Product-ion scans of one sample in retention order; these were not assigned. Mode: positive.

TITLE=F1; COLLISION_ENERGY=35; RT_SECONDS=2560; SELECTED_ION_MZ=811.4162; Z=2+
peak	m/e	Relative intensity
1	308.334	3
2	456.225	2
3	665.844	6
4	666.476	12
5	680.089	67
6	681.007	14
7	722.690	12
8	723.625	3
9	727.777	8
10	728.621	3
11	736.339	59
12	737.038	100
13	788.142	24
14	788.826	7
15	792.817	3
16	793.719	11
17	801.728	6
18	994.370	5
19	995.484	3
20	1065.465	7
21	1066.546	8
22	1164.574	21
23	1165.602	20
24	1166.648	5
25	1221.553	7
26	1222.584	7
27	1223.589	2

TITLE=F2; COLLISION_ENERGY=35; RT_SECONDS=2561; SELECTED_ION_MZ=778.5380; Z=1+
peak	m/e	Relative intensity
1	266.785	4
2	281.116	10
3	293.994	3
4	423.224	8
5	429.052	7
6	431.078	11
7	485.356	18
8	500.406	100
9	518.256	60
10	521.519	19
11	582.708	6
12	593.565	30
13	595.568	3
14	616.419	5
15	619.418	8
16	630.838	13
17	632.170	6
18	634.462	6
19	648.643	3
20	662.208	32
21	665.557	23
22	666.669	3
23	700.443	38
24	706.452	22
25	742.314	27
26	748.577	11
27	750.616	8
28	759.252	10
29	760.524	7
30	768.949	18

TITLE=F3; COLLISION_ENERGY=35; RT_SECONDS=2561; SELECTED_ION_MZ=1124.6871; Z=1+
peak	m/e	Relative intensity
1	863.455	2
2	994.583	5
3	995.569	8
4	1037.652	3
5	1038.645	4
6	1065.639	65
7	1066.635	100
8	1095.605	2
9	1096.742	4
10	1105.639	16
11	1106.709	26

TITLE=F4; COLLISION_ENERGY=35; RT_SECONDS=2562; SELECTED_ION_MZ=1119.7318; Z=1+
peak	m/e	Relative intensity
1	587.492	60
2	689.568	28
3	747.923	24
4	768.914	54
5	777.396	50
6	796.493	46
7	877.670	76
8	906.540	78
9	948.354	75
10	949.095	32
11	957.799	18
12	1034.706	32
13	1059.239	14
14	1061.800	59
15	1075.862	65
16	1076.804	24
17	1088.944	21
18	1091.597	100
19	1092.654	32
20	1102.626	24

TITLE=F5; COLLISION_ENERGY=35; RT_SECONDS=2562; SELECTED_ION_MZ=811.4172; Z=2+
peak	m/e	Relative intensity
1	308.281	3
2	407.341	2
3	421.312	3
4	456.222	2
5	555.326	2
6	665.941	9
7	666.562	14
8	671.079	2
9	680.115	59
10	680.985	15
11	722.699	15
12	723.520	4
13	727.630	3
14	728.440	4
15	736.309	69
16	737.029	100
17	738.001	3
18	780.458	2
19	788.106	27
20	789.019	9
21	793.141	9
22	793.801	9
23	802.071	6
24	994.481	4
25	995.464	2
26	1065.492	8
27	1066.466	6
28	1164.541	24
29	1165.545	17
30	1166.652	6
31	1221.648	8
32	1222.704	7
33	1223.726	2
34	1358.663	2

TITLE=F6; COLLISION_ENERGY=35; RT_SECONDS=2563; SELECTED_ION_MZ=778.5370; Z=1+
peak	m/e	Relative intensity
1	225.250	17
2	342.380	8
3	385.978	3
4	429.020	6
5	468.394	11
6	495.149	20
7	500.215	100
8	518.390	39
9	551.728	8
10	574.869	11
11	595.600	9
12	662.353	21
13	665.432	3
14	666.407	15
15	671.095	15
16	679.521	5
17	680.595	30
18	715.381	7
19	744.781	15
20	760.133	4

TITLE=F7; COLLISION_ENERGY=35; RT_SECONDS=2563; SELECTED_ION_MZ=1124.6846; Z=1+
peak	m/e	Relative intensity
1	863.486	2
2	898.624	2
3	994.559	7
4	995.648	5
5	1037.630	3
6	1038.771	3
7	1065.679	100
8	1066.616	83
9	1095.657	3
10	1096.674	3
11	1105.663	22
12	1106.661	22

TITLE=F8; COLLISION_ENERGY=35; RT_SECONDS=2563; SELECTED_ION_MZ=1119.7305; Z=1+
peak	m/e	Relative intensity
1	424.393	14
2	448.791	42
3	519.873	23
4	524.327	25
5	746.969	15
6	777.015	26
7	799.631	29
8	867.815	47
9	869.746	31
10	874.251	10
11	877.477	79
12	887.799	9
13	962.632	35
14	990.634	50
15	1007.431	31
16	1008.697	90
17	1024.685	52
18	1033.596	17
19	1034.549	20
20	1089.589	38
21	1091.119	26
22	1092.309	29
23	1101.644	100

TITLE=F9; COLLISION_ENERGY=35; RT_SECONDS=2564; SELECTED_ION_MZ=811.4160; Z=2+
peak	m/e	Relative intensity
1	308.236	4
2	456.240	3
3	538.321	4
4	555.258	2
5	626.380	2
6	657.924	3
7	666.151	17
8	666.951	4
9	671.236	2
10	680.143	78
11	681.073	11
12	714.315	2
13	722.671	14
14	723.539	5
15	727.266	2
16	727.969	4
17	728.586	3
18	736.391	83
19	737.053	100
20	738.036	4
21	787.876	12
22	788.664	18
23	793.445	19
24	801.749	8
25	994.446	4
26	995.495	4
27	1065.554	9
28	1066.528	6
29	1067.471	3
30	1164.534	25
31	1165.516	19
32	1166.684	6
33	1221.626	9
34	1222.635	7
35	1223.697	4
36	1359.680	2

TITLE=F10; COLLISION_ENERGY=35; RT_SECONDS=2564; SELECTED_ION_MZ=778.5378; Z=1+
peak	m/e	Relative intensity
1	228.904	3
2	251.047	10
3	283.304	13
4	311.996	6
5	315.389	19
6	339.414	14
7	371.911	4
8	420.312	20
9	429.180	7
10	500.327	63
11	518.363	62
12	521.205	17
13	551.582	8
14	554.481	29
15	558.530	14
16	571.556	13
17	595.349	23
18	605.125	11
19	615.466	8
20	617.496	19
21	619.315	20
22	635.436	3
23	637.509	29
24	639.151	10
25	666.043	70
26	691.576	17
27	699.551	15
28	723.966	15
29	733.685	9
30	741.525	16
31	742.208	28
32	754.707	12
33	760.470	100

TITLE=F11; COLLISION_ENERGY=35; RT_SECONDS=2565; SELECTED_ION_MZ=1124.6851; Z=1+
peak	m/e	Relative intensity
1	864.517	2
2	898.499	2
3	994.552	7
4	995.600	7
5	1037.693	5
6	1038.771	4
7	1065.670	100
8	1066.638	96
9	1095.729	4
10	1096.696	4
11	1105.673	22
12	1106.675	26

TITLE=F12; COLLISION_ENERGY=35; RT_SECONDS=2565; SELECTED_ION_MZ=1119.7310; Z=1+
peak	m/e	Relative intensity
1	562.605	31
2	588.636	53
3	654.044	28
4	701.195	30
5	753.895	10
6	765.474	26
7	810.323	51
8	852.509	49
9	876.197	21
10	892.938	47
11	910.428	54
12	933.476	54
13	948.431	17
14	949.436	22
15	973.900	64
16	990.654	15
17	1008.812	26
18	1023.899	10
19	1048.518	23
20	1073.836	35
21	1075.842	100
22	1090.554	38
23	1091.383	66

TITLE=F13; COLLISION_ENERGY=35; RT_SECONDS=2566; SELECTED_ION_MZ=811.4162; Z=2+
peak	m/e	Relative intensity
1	308.276	5
2	439.171	3
3	555.371	2
4	626.309	2
5	666.056	20
6	666.982	4
7	680.107	74
8	681.019	10
9	682.234	2
10	722.600	20
11	723.446	4
12	727.808	8
13	728.661	4
14	736.349	80
15	736.997	100
16	737.981	3
17	780.348	2
18	788.119	25
19	789.011	5
20	793.198	11
21	794.018	6
22	801.385	3
23	802.111	9
24	994.466	6
25	995.525	3
26	1065.530	14
27	1066.518	7
28	1164.552	24
29	1165.556	16
30	1166.557	5
31	1221.558	12
32	1222.565	8
33	1223.724	2

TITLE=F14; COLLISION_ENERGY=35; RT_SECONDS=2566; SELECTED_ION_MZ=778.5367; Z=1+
peak	m/e	Relative intensity
1	265.153	14
2	267.030	6
3	298.828	8
4	313.279	6
5	325.192	7
6	423.280	8
7	430.801	13
8	454.262	22
9	484.349	41
10	488.205	25
11	500.363	73
12	502.927	14
13	505.267	18
14	518.168	100
15	595.528	22
16	665.320	4
17	666.191	28
18	698.506	16
19	714.053	6
20	759.940	67

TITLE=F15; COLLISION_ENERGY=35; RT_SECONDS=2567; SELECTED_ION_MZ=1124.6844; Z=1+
peak	m/e	Relative intensity
1	898.621	2
2	994.612	6
3	995.604	7
4	1037.705	3
5	1038.743	3
6	1065.665	82
7	1066.656	100
8	1095.666	2
9	1096.685	3
10	1105.713	19
11	1106.640	25

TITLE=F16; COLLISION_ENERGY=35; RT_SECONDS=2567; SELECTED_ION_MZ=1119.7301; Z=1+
peak	m/e	Relative intensity
1	510.343	12
2	527.422	29
3	609.168	52
4	834.735	8
5	853.691	27
6	910.520	51
7	916.617	31
8	949.712	13
9	962.321	100
10	964.031	28
11	986.254	13
12	1073.257	34
13	1086.881	15
14	1091.944	19
15	1093.112	55

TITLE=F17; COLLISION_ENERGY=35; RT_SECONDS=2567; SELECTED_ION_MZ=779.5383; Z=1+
peak	m/e	Relative intensity
1	237.296	7
2	288.222	3
3	321.077	5
4	337.417	3
5	415.453	6
6	425.117	3
7	447.930	3
8	458.909	3
9	466.142	9
10	485.299	11
11	498.904	6
12	500.350	100
13	501.336	41
14	518.193	25
15	519.230	15
16	523.319	3
17	539.116	3
18	585.280	4
19	622.991	2
20	640.728	3
21	655.240	2
22	663.604	2
23	667.459	52
24	678.108	9
25	681.411	22
26	689.278	8
27	713.884	7
28	715.424	2
29	719.608	6
30	722.979	7
31	744.533	6
32	746.123	5
33	760.276	16
34	761.442	49
35	764.396	5

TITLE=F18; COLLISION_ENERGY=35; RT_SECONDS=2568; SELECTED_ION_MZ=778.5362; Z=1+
peak	m/e	Relative intensity
1	265.031	10
2	314.278	15
3	328.264	12
4	339.301	9
5	343.040	7
6	371.204	24
7	440.311	4
8	448.332	5
9	491.350	9
10	500.437	100
11	518.505	21
12	525.572	10
13	563.475	27
14	585.040	8
15	595.681	2
16	598.492	18
17	605.943	4
18	614.938	15
19	617.545	12
20	636.831	7
21	666.070	16
22	666.897	9
23	680.617	15
24	703.938	7
25	732.153	38
26	739.622	5
27	742.657	36
28	744.437	16
29	749.556	19
30	758.643	11
31	759.526	21
32	760.335	83

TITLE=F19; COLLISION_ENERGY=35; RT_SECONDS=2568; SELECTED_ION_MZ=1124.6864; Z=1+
peak	m/e	Relative intensity
1	863.462	2
2	994.583	7
3	995.632	8
4	1037.719	3
5	1038.725	3
6	1065.690	100
7	1066.631	96
8	1095.670	3
9	1096.748	3
10	1105.682	22
11	1106.679	23

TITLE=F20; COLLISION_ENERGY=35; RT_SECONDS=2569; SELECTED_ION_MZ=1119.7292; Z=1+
peak	m/e	Relative intensity
1	500.163	64
2	667.539	59
3	669.028	11
4	682.332	49
5	722.407	39
6	736.311	20
7	748.447	16
8	749.462	100
9	777.564	33
10	800.635	38
11	802.759	18
12	828.444	79
13	863.094	27
14	877.095	17
15	960.348	8
16	988.859	10
17	991.456	68
18	995.483	65
19	1008.202	46
20	1031.801	37
21	1054.855	23
22	1062.877	30
23	1075.965	21
24	1076.952	15
25	1088.824	35
26	1091.636	14

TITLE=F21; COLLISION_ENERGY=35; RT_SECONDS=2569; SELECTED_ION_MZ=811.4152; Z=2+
peak	m/e	Relative intensity
1	439.043	3
2	456.359	3
3	665.739	7
4	666.451	11
5	680.147	58
6	681.003	12
7	722.869	9
8	723.643	3
9	727.456	3
10	728.097	6
11	736.345	41
12	737.031	100
13	737.977	4
14	788.277	20
15	788.904	8
16	792.915	3
17	793.664	9
18	794.431	2
19	802.182	6
20	994.479	5
21	995.556	3
22	1065.472	8
23	1066.500	7
24	1067.492	2
25	1164.557	16
26	1165.637	18
27	1166.664	3
28	1221.599	5
29	1222.671	7

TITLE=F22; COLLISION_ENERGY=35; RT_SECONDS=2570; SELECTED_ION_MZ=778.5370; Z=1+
peak	m/e	Relative intensity
1	266.132	4
2	296.972	11
3	299.037	12
4	326.211	3
5	345.090	12
6	371.293	6
7	387.852	8
8	388.812	5
9	499.776	9
10	500.407	100
11	504.939	9
12	517.897	13
13	558.370	7
14	592.469	3
15	594.301	23
16	595.389	7
17	631.465	14
18	637.358	8
19	638.118	6
20	645.969	4
21	666.099	6
22	700.298	20
23	715.259	11
24	741.440	8
25	742.636	18
26	751.427	35
27	760.198	47

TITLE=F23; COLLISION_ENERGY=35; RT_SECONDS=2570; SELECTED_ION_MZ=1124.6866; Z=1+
peak	m/e	Relative intensity
1	994.623	6
2	995.689	7
3	1038.616	4
4	1065.659	60
5	1066.631	100
6	1095.683	3
7	1096.698	3
8	1105.677	14
9	1106.676	25

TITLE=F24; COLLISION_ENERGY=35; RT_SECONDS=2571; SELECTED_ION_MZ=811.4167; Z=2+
peak	m/e	Relative intensity
1	308.293	3
2	456.310	2
3	666.169	12
4	666.997	2
5	679.832	24
6	680.471	37
7	722.640	11
8	723.499	5
9	727.730	5
10	736.621	100
11	737.458	21
12	787.764	6
13	788.572	15
14	793.198	7
15	793.980	3
16	801.714	5
17	994.436	3
18	995.427	2
19	1065.434	7
20	1066.488	4
21	1164.576	14
22	1165.580	12
23	1166.549	4
24	1221.534	6
25	1222.593	6

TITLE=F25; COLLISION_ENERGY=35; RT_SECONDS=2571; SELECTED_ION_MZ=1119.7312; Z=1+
peak	m/e	Relative intensity
1	502.370	67
2	539.514	56
3	588.236	58
4	602.869	22
5	616.379	25
6	654.620	55
7	668.490	15
8	710.124	31
9	732.676	19
10	752.251	13
11	764.039	20
12	784.828	17
13	840.375	13
14	867.368	25
15	875.632	17
16	878.918	8
17	879.537	21
18	910.360	22
19	948.607	29
20	957.761	18
21	962.884	18
22	994.904	12
23	1006.690	92
24	1010.032	11
25	1021.973	10
26	1044.291	20
27	1047.394	6
28	1073.571	30
29	1075.774	60
30	1089.652	45
31	1091.575	92
32	1092.694	100

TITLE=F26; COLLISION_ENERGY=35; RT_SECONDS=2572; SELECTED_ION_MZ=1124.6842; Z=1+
peak	m/e	Relative intensity
1	863.531	3
2	864.551	2
3	994.585	7
4	995.711	6
5	1037.632	4
6	1038.671	4
7	1065.663	100
8	1066.666	94
9	1095.654	3
10	1096.636	3
11	1105.643	22
12	1106.684	26

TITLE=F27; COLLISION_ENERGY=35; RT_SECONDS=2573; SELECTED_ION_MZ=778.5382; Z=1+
peak	m/e	Relative intensity
1	227.236	11
2	268.107	4
3	313.250	5
4	341.049	4
5	349.208	16
6	383.338	11
7	400.389	4
8	422.199	4
9	431.383	5
10	450.208	9
11	468.356	12
12	500.477	95
13	504.987	4
14	518.199	100
15	549.614	11
16	562.050	10
17	586.569	5
18	628.566	12
19	630.079	9
20	648.509	6
21	662.451	11
22	665.772	4
23	666.580	5
24	673.469	5
25	680.128	15
26	700.501	5
27	715.837	7
28	742.860	3
29	760.292	44
30	761.066	6

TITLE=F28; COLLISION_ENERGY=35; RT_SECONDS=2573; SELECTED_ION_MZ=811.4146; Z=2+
peak	m/e	Relative intensity
1	456.269	2
2	666.142	9
3	666.902	2
4	679.859	17
5	680.558	33
6	722.645	9
7	723.692	3
8	727.669	3
9	728.519	3
10	736.617	100
11	737.508	12
12	787.800	5
13	788.598	12
14	793.210	6
15	794.066	4
16	801.745	4
17	994.311	4
18	995.402	3
19	1065.483	5
20	1066.622	4
21	1164.603	12
22	1165.570	11
23	1166.513	3
24	1221.633	6
25	1222.602	5

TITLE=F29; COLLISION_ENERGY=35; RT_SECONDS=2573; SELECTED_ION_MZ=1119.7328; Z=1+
peak	m/e	Relative intensity
1	524.468	13
2	542.590	23
3	588.508	6
4	609.180	22
5	670.008	24
6	683.257	46
7	749.516	14
8	750.597	26
9	751.215	25
10	759.535	13
11	777.613	22
12	792.115	22
13	799.993	12
14	803.621	12
15	811.879	7
16	833.603	20
17	877.494	7
18	948.447	34
19	957.141	30
20	972.571	27
21	990.790	14
22	1066.686	31
23	1069.062	39
24	1075.524	10
25	1091.729	100
26	1092.332	14

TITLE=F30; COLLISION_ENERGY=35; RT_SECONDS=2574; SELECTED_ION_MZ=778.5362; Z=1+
peak	m/e	Relative intensity
1	228.230	5
2	239.298	6
3	249.070	5
4	266.843	7
5	282.299	12
6	346.146	3
7	436.187	7
8	483.097	3
9	500.397	100
10	518.195	54
11	566.141	11
12	595.370	6
13	616.372	10
14	648.271	14
15	666.536	12
16	679.977	16
17	700.436	24
18	742.253	14
19	745.262	4
20	760.243	13

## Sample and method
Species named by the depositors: Brassica oleracea var. capitata
MS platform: LTQ-FT (Thermo Fisher Scientific)
Sample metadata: tissue: leaf; cultivar: Kanroku; organism: Brassica oleracea var. capitata
Dataset: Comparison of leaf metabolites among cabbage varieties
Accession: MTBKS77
